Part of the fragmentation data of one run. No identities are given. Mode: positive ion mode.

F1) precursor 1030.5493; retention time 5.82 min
Main peaks: 695.501; 836.518; 972.376; 1030.549 | Other peaks: 195.040; 725.559; 727.558; 970.461; 970.494

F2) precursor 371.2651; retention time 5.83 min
Main peaks: 116.968; 162.947; 195.036; 354.371; 362.261; 371.266 | Other peaks: 59.063; 118.919; 129.055; 134.985; 136.930; 159.019; 180.954; 184.074; 184.849; 184.861; 222.022; 232.989; 240.028; 264.265; 268.944; 286.973; 293.002; 310.991; 310.999; 311.011; 329.007; 353.036

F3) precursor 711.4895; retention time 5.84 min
Main peaks: 517.470; 711.492 | Other peaks: 59.064; 444.380; 527.522; 528.510; 652.506

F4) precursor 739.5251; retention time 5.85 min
Main peaks: 545.502; 598.489 | Other peaks: 311.258; 312.262; 597.484

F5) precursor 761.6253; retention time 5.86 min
Main peaks: 184.073; 703.572 | Other peaks: 761.625

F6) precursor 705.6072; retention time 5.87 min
Main peaks: 184.073; 185.076 | Other peaks: 186.077; 687.566

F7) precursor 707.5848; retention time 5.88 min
Main peaks: 184.073; 185.076 | Other peaks: 124.999; 705.266

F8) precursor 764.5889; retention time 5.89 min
Main peaks: 706.535 | Other peaks: 184.073; 764.587

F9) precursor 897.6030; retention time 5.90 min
Main peaks: 703.572; 897.600 | Other peaks: 184.073; 698.518; 839.542

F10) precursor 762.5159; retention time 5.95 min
Main peaks: 577.517; 621.486; 762.513

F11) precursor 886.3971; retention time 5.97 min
Main peaks: 869.367 | Other peaks: 341.130; 395.237; 459.207; 633.214; 673.245; 751.290; 791.322; 866.579; 870.611; 871.044; 871.300; 871.529; 871.751; 886.394

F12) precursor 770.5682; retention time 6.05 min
Main peaks: 770.559 | Other peaks: 86.095; 162.956; 184.072; 362.275; 585.523; 629.531; 629.552; 699.331; 711.424; 711.447; 732.540; 732.591; 768.071

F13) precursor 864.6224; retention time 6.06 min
Main peaks: 806.564 | Other peaks: 184.073; 864.618

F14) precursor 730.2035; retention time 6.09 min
Main peaks: 184.073 | Other peaks: 124.997

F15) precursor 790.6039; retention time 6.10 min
Main peaks: 732.552; 790.601 | Other peaks: 184.074; 369.351; 649.518

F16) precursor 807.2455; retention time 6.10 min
Main peaks: 184.074 | Other peaks: 86.098; 125.000; 185.076; 803.985

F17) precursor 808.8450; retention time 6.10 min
Main peaks: 184.074; 185.077; 186.078 | Other peaks: 125.000; 805.976

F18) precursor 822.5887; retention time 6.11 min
Main peaks: 764.554; 822.595 | Other peaks: 184.074; 185.074; 623.500; 806.569; 810.595

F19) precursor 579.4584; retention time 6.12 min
Main peaks: 59.063; 579.459 | Other peaks: 385.223; 385.294; 478.323

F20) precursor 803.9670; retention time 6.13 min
Main peaks: 184.073; 782.567; 783.573 | Other peaks: 185.076; 456.331; 484.370

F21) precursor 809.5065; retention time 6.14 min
Main peaks: 184.074; 185.077; 186.078 | Other peaks: 806.976

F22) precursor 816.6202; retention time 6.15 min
Main peaks: 627.534; 675.524; 758.568 | Other peaks: 184.073; 341.305; 673.515; 674.523; 782.569; 783.570; 799.546; 806.563; 807.570; 808.574

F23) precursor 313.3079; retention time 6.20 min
Main peaks: 91.056; 149.026; 285.277; 285.286; 313.311 | Other peaks: 57.072; 59.053; 65.042; 71.091; 89.056; 225.226; 257.255

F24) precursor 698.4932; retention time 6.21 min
Main peaks: 119.086; 681.473; 698.495 | Other peaks: 311.252; 486.431; 547.401; 557.485; 686.779

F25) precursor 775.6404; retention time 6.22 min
Main peaks: 184.074; 717.585 | Other peaks: 623.499; 758.575; 775.639

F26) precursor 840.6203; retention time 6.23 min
Main peaks: 782.565 | Other peaks: 184.074; 655.553; 840.616

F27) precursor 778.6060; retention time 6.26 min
Main peaks: 623.500; 720.550 | Other peaks: 184.072

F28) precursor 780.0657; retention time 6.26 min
Main peaks: 184.072; 624.503; 721.552 | Other peaks: 597.476; 720.555; 758.557; 758.579; 759.558; 760.563

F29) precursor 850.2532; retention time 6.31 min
Main peaks: 281.052; 355.069; 371.099; 445.122; 665.548; 815.182; 850.249 | Other peaks: 184.070; 207.035; 223.068; 267.003; 297.081; 341.011; 341.031; 429.086; 463.115; 503.115; 519.143; 549.488; 576.503; 578.531; 650.514; 651.522; 651.567; 665.594; 791.526

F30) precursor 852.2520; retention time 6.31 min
Main peaks: 852.247 | Other peaks: 221.092; 223.068; 267.002; 341.022; 342.009; 355.061; 355.073; 356.070; 357.065; 371.101; 372.104; 373.103; 429.089; 430.077; 431.087; 445.113; 445.128; 446.116; 447.115; 505.106; 577.516; 579.128; 652.534; 666.553; 667.557; 817.207; 817.222

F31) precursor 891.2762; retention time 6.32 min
Main peaks: 832.579; 833.581; 891.272 | Other peaks: 184.072

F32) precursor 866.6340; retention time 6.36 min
Main peaks: 808.584 | Other peaks: 184.074; 866.636

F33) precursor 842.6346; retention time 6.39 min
Main peaks: 784.583 | Other peaks: 184.073; 701.539; 842.630

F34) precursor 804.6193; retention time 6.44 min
Main peaks: 746.566; 804.611 | Other peaks: 184.074; 784.574

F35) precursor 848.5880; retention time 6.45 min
Main peaks: 649.516; 790.569; 848.598 | Other peaks: 184.075; 651.523; 789.497

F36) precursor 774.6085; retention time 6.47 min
Main peaks: 184.073; 716.555 | Other peaks: 185.078; 195.004; 579.533; 633.525

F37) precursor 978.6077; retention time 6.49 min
Main peaks: 784.582; 978.604 | Other peaks: 184.073

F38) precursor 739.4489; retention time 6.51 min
Main peaks: 184.074; 734.570 | Other peaks: 125.002; 184.866; 184.960; 185.076; 186.081; 187.081; 313.272; 478.308; 478.324; 496.341; 551.488; 551.518

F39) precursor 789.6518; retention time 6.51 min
Main peaks: 184.074; 731.599 | Other peaks: 604.535; 730.481; 789.645

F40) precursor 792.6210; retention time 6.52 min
Main peaks: 734.566 | Other peaks: 184.074; 651.530

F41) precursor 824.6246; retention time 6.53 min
Main peaks: 184.074; 766.567 | Other peaks: 605.546; 625.515; 639.567

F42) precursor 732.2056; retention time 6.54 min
Main peaks: 184.074 | Other peaks: 125.000

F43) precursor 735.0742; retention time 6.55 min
Main peaks: 184.074 | Other peaks: 86.098; 125.000; 184.850; 184.962; 185.070; 185.168; 478.328; 496.340; 732.214

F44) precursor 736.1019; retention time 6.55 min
Main peaks: 184.073; 185.076 | Other peaks: 86.098; 125.000; 733.210

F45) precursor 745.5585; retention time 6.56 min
Main peaks: 184.074; 734.567 | Other peaks: 551.506; 573.485; 697.479; 735.572; 736.576; 737.579; 738.575

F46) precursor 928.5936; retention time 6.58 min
Main peaks: 734.568; 928.599 | Other peaks: 184.073

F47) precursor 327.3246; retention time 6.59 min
Main peaks: 285.278 | Other peaks: 71.090; 153.073; 215.029; 233.032; 251.043; 266.989; 310.201

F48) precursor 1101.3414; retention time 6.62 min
Main peaks: 734.550; 734.570; 760.580 | Other peaks: 184.075; 761.582

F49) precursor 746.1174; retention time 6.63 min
Main peaks: 184.074; 185.077; 547.517; 565.550; 604.529; 727.579; 727.624 | Other peaks: 125.002; 187.833; 264.270; 282.279; 534.526; 535.525; 547.490; 549.568; 697.461; 729.142; 734.564; 734.593; 734.627; 735.553; 735.578; 735.595; 743.186

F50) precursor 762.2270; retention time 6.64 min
Main peaks: 184.073; 185.076 | Other peaks: 86.098; 125.000; 759.139

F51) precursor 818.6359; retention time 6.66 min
Main peaks: 760.583 | Other peaks: 184.073; 818.635

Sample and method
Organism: Mus musculus
Method: positive ion mode
Genotype: db/m control
Material: Retina
Health: control
Data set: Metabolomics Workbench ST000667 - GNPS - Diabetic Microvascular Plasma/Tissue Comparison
